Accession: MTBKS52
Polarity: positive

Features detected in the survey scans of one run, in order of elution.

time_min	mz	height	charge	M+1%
17.96	117.938	2.9e1	-	-
17.96	103.962	1.3e1	-	-
17.96	108.966	9.1e0	-	-
17.96	418.799	8.7e0	-	-
17.97	256.900	3.4e1	-	-
17.97	358.805	1.5e1	-	-
17.97	238.370	1.3e1	-	-
17.97	122.964	1.0e1	-	-
17.97	410.798	1.0e1	-	-
17.97	148.473	8.1e0	-	-
17.97	246.386	6.1e0	-	-
17.98	145.932	3.7e1	-	-
17.98	110.521	3.4e1	-	-
17.98	276.900	3.1e1	-	-
17.98	375.795	1.2e1	-	-
17.98	124.959	1.1e1	-	-
17.98	102.513	8.1e0	-	-
17.98	638.654	8.1e0	-	-
17.99	110.966	1.0e1	-	-
17.99	549.689	3.0e0	-	-
17.99	263.869	3.0e1	-	-
17.99	183.989	2.3e1	-	-
17.99	138.993	2.1e1	-	-
17.99	129.959	1.9e1	-	-
17.99	127.457	1.6e1	-	-
18.00	102.017	1.0e1	-	-
18.00	391.776	6.1e0	-	-
18.00	515.679	3.0e0	-	-
18.01	126.963	3.2e1	-	-
18.01	509.718	2.8e1	-	-
18.01	122.964	1.0e1	-	-
18.01	244.391	8.4e0	-	-
18.01	467.827	8.1e0	-	-
18.01	142.795	3.0e0	-	-
18.02	261.880	1.3e1	-	-
18.02	411.749	5.1e0	-	-
18.03	406.805	2.3e1	-	-
18.04	156.969	3.2e1	-	-
18.04	144.982	2.0e1	-	-
18.04	254.859	1.0e1	-	-
18.04	449.801	9.1e0	-	-
18.04	426.806	6.1e0	-	-
18.05	512.826	3.1e1	-	-
18.05	146.976	2.0e1	-	-
18.05	112.518	8.1e0	-	-
18.05	671.642	1.0e1	-	-
18.06	300.903	1.7e1	-	-
18.07	176.978	1.4e1	-	-
18.08	276.903	3.4e1	-	-
18.08	131.936	1.6e1	-	-
18.08	144.990	1.4e1	-	-
18.08	238.368	1.3e1	-	-
18.08	185.919	1.1e1	-	-
18.08	225.894	8.1e0	-	-
18.09	149.955	2.1e1	-	-
18.09	289.888	1.4e1	-	-
18.09	218.868	1.4e1	-	-
18.10	334.797	1.2e1	-	-
18.10	100.013	9.0e0	-	-
18.10	140.959	1.7e1	-	-
18.10	186.431	4.1e0	-	-
18.11	146.983	1.0e1	-	-
18.12	263.875	3.6e1	-	-
18.12	598.665	9.1e0	-	-
18.12	332.885	9.1e0	-	-
18.12	100.928	5.1e0	-	-
18.14	126.968	1.6e1	-	-
18.15	101.974	4.1e0	-	-
18.16	115.968	3.4e1	-	-
18.16	244.874	2.0e1	-	-
18.16	494.813	5.1e0	-	-
18.16	133.924	4.1e0	-	-
18.16	100.511	2.0e1	-	-
18.16	507.731	8.1e0	-	-
18.16	253.854	4.1e0	-	-
18.17	275.891	2.5e1	-	-
18.18	247.871	2.0e1	-	-
18.18	103.962	8.1e0	-	-
18.19	105.961	5.1e0	-	-
18.19	482.725	5.1e0	-	-
18.20	451.776	7.1e0	-	-
18.21	113.770	3.0e0	-	-
18.21	108.967	1.0e1	-	-
18.21	109.029	4.1e0	-	-
18.21	199.412	2.0e0	-	-
18.22	254.872	7.1e0	-	-
18.22	100.935	7.1e0	-	-
18.23	117.963	1.2e1	-	-
18.23	100.508	1.2e1	-	-
18.24	114.971	3.6e1	-	-
18.24	332.867	3.0e0	-	-
18.25	256.885	1.9e1	-	-
18.25	101.051	3.0e0	-	-
18.25	203.008	2.0e0	-	-
18.26	113.012	4.1e0	-	-
18.26	600.631	2.0e0	-	-
18.27	102.015	4.6e0	-	-
18.27	437.764	2.0e0	-	-
18.27	112.960	1.8e1	-	-
18.27	100.512	1.2e1	-	-
18.27	110.975	6.1e0	-	-
18.28	117.936	2.6e1	-	-
18.29	156.967	1.4e1	-	-
18.29	453.790	1.3e1	-	-
18.29	247.875	1.0e1	-	-
18.29	310.844	7.1e0	-	-
18.30	110.515	4.1e0	-	-
18.32	111.971	2.9e1	-	-
18.32	272.886	4.8e0	-	-
18.32	101.046	3.0e0	-	-
18.33	236.942	1.0e1	-	-
18.33	125.957	5.1e0	-	-
18.33	464.826	2.0e0	-	-
18.34	147.963	5.1e0	-	-
18.35	138.979	9.1e0	-	-
18.35	148.989	3.0e0	-	-
18.36	408.797	2.2e1	-	-
18.36	116.974	5.1e0	-	-
18.37	453.789	1.4e1	-	-
18.37	163.950	1.1e1	-	-
18.37	512.817	1.1e1	-	-
18.38	304.888	1.2e1	-	-
18.38	101.968	9.1e0	-	-
18.38	146.936	8.1e0	-	-
18.38	270.887	6.1e0	-	-
18.38	193.927	1.6e1	-	-
18.38	276.892	1.5e1	-	-
18.38	262.857	1.0e1	-	-
18.38	108.964	7.1e0	-	-
18.38	237.933	3.0e0	-	-
18.38	297.084	2.0e0	-	-
18.39	303.898	1.7e1	-	-
18.39	268.880	3.0e0	-	-
18.40	154.975	2.0e1	-	-
18.40	107.953	6.1e0	-	-
18.41	146.949	1.3e1	-	-
18.42	129.960	7.1e0	-	-
18.42	147.966	6.1e0	-	-
18.42	451.808	4.1e0	-	-
18.43	114.967	2.5e1	-	-
18.43	112.957	1.4e1	-	-
18.44	310.852	4.1e0	-	-
18.46	145.930	2.7e1	-	-
18.46	156.971	1.2e1	-	-
18.47	139.962	3.0e1	-	-
18.47	112.962	1.5e1	-	-
18.47	129.043	4.1e0	-	-
18.47	125.966	3.0e0	-	-
18.48	115.967	1.5e1	-	-
18.50	409.805	5.1e0	-	-
18.51	263.868	1.8e1	-	-
18.51	338.849	8.1e0	-	-
18.51	513.820	3.0e0	-	-
18.53	145.935	3.4e1	-	-
18.53	408.792	1.7e1	-	-
18.55	135.945	1.8e1	-	-
18.55	242.888	7.1e0	-	-
18.56	102.024	2.0e0	-	-
18.57	107.954	1.5e1	-	-
18.59	246.867	3.2e1	-	-
18.59	102.090	3.0e0	-	-
18.60	142.962	3.1e1	-	-
18.60	184.988	1.1e1	-	-
18.60	125.966	7.1e0	-	-
18.60	108.963	3.0e0	-	-
18.61	182.985	2.1e1	-	-
18.61	102.090	3.0e0	-	-
18.61	106.990	3.0e0	-	-
18.64	409.811	3.0e0	-	-
18.65	118.943	3.3e1	-	-
18.65	117.940	2.3e1	-	-
18.65	158.006	1.0e1	-	-
18.65	142.966	3.1e1	-	-
18.66	146.941	1.6e1	-	-
18.66	139.020	7.0e0	-	-
18.67	171.151	5.1e0	-	-
18.67	106.994	3.0e0	-	-
18.68	258.892	3.4e1	-	-
18.68	163.940	1.5e1	-	-
18.68	132.968	2.0e0	-	-
18.68	133.950	2.0e0	-	-
18.69	241.887	1.3e1	-	-
18.69	112.965	1.0e1	-	-
18.69	217.855	6.1e0	-	-
18.69	406.800	5.1e0	-	-
18.70	338.868	3.0e0	-	-
18.71	115.940	5.1e0	-	-
18.71	156.966	5.1e0	-	-
18.71	144.951	5.2e0	-	-
18.72	124.965	4.1e0	-	-
18.73	159.974	1.9e1	-	-
18.75	142.963	3.3e1	-	-
18.76	297.084	5.1e0	-	-
18.78	111.033	7.1e0	-	-
18.78	525.710	3.0e0	-	-
18.79	146.936	1.5e1	-	-
18.79	208.934	3.0e0	-	-
18.79	116.941	3.0e0	-	-
18.81	145.958	2.3e1	-	-
18.81	136.950	5.1e0	-	-
18.82	107.954	1.5e1	-	-
18.82	100.931	1.1e1	-	-
18.84	246.867	1.3e1	-	-
18.84	100.507	3.0e0	-	-
18.86	139.969	2.4e1	-	-
18.86	140.998	5.1e0	-	-
18.86	217.851	4.1e0	-	-
18.87	101.974	4.1e0	-	-
18.88	117.940	2.7e1	-	-
18.88	139.025	5.1e0	-	-
18.88	243.884	3.0e0	-	-
18.89	258.885	2.2e1	-	-
18.89	111.027	4.1e0	-	-
18.90	116.949	7.1e0	-	-
18.90	111.968	6.1e0	-	-
18.91	139.966	2.3e1	-	-
18.91	115.965	4.1e0	-	-
18.92	159.973	2.0e1	-	-
18.92	130.020	2.0e0	-	-
18.93	243.884	3.0e0	-	-
18.93	163.949	9.1e0	-	-
18.93	101.969	7.1e0	-	-
18.94	143.964	3.3e1	-	-
18.94	135.948	2.8e1	-	-
18.94	107.954	1.7e1	-	-
18.97	102.096	6.1e0	-	-
18.97	137.966	6.1e0	-	-
18.97	141.000	5.1e0	-	-
18.98	139.961	1.5e1	-	-
18.98	130.966	2.8e1	-	-
18.98	159.968	1.4e1	-	-
18.99	186.960	2.7e1	-	-
19.00	195.923	7.1e0	-	-
19.00	139.025	6.1e0	-	-
19.01	112.964	7.1e0	-	-
19.01	153.959	4.1e0	-	-
19.02	146.940	1.6e1	-	-
19.02	115.967	3.0e0	-	-
19.03	106.999	4.1e0	-	-
19.04	143.960	3.0e1	-	-
19.04	116.945	4.1e0	-	-
19.04	129.951	4.1e0	-	-
19.05	101.966	8.1e0	-	-
19.05	136.953	4.1e0	-	-
19.06	139.964	1.8e1	-	-
19.08	135.950	2.4e1	-	-
19.09	135.945	2.7e1	-	-
19.09	163.945	1.1e1	-	-
19.09	131.968	3.0e0	-	-
19.11	100.932	1.2e1	-	-
19.11	102.017	4.1e0	-	-
19.12	140.996	7.1e0	-	-
19.12	101.965	6.1e0	-	-
19.13	163.941	1.5e1	-	-
19.14	101.937	5.1e0	-	-
19.15	107.953	1.5e1	-	-
19.16	117.937	3.3e1	-	-
19.16	263.861	1.3e1	-	-
19.17	111.030	6.4e0	-	-
19.18	186.962	2.6e1	-	-
19.18	142.962	1.8e1	-	-
19.18	159.974	1.2e1	-	-
19.18	158.004	6.1e0	-	-
19.18	182.956	6.1e0	-	-
19.18	111.979	4.1e0	-	-
19.18	115.968	4.1e0	-	-
19.20	129.039	7.3e0	-	-
19.20	147.952	4.1e0	-	-
19.20	154.962	5.9e0	-	-
19.20	101.040	3.0e0	-	-
19.20	128.041	3.0e0	-	-
19.21	130.969	3.1e1	-	-
19.22	263.870	9.1e0	-	-
19.22	116.956	6.1e0	-	-
19.22	102.004	2.0e0	-	-
19.23	140.966	5.1e0	-	-
19.24	114.966	1.0e1	-	-
19.25	146.936	1.2e1	-	-
19.28	128.951	3.0e1	-	-
19.28	101.973	5.1e0	-	-
19.29	139.960	1.5e1	-	-
19.29	303.891	5.1e0	-	-
19.31	135.949	2.1e1	-	-
19.31	136.948	3.0e0	-	-
19.33	157.031	3.0e0	-	-
19.36	117.936	3.0e1	-	-
19.37	139.963	1.5e1	-	-
19.37	146.942	1.5e1	-	-
19.38	112.964	5.5e0	-	-
19.38	414.816	2.0e0	-	-
19.41	156.964	3.0e0	-	-
19.41	147.944	3.0e0	-	-
19.41	161.979	3.0e0	-	-
